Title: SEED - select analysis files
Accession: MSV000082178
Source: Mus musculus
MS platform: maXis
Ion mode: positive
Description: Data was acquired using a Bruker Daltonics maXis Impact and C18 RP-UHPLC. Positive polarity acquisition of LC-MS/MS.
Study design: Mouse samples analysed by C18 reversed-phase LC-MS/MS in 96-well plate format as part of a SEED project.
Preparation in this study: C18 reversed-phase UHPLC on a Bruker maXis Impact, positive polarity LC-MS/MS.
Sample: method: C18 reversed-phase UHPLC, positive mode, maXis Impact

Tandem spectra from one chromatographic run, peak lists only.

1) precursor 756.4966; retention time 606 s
strong (>30%): 756.495
medium (5-30%): 87.045
weak (<5%): 200.124 203.128 261.161

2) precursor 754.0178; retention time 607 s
strong (>30%): 87.045 203.131
medium (5-30%): 117.094 200.126 261.165

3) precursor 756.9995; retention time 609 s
strong (>30%): 757.000
medium (5-30%): 87.045

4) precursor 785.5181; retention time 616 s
strong (>30%): 785.516
medium (5-30%): 87.046 203.127
weak (<5%): 782.853 783.531 783.870

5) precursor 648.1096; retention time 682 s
strong (>30%): 648.106
medium (5-30%): 158.966 226.949 243.944 621.422 646.430
weak (<5%): 117.093 563.375

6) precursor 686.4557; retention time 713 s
strong (>30%): 686.454
medium (5-30%): 87.044 158.966 226.951 243.939 667.789 684.441
weak (<5%): 117.093 176.068 447.286 667.461

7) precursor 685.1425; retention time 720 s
strong (>30%): 87.045 158.963 226.952 447.293
medium (5-30%): 90.978 107.967 117.091 175.036 186.127 242.926 243.939 409.264 438.282 683.435

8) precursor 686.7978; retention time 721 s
strong (>30%): 686.799
medium (5-30%): 87.047 117.092 158.964 162.998 226.951 243.947 409.269 505.334 679.463
weak (<5%): 108.087 157.106 525.353 670.783
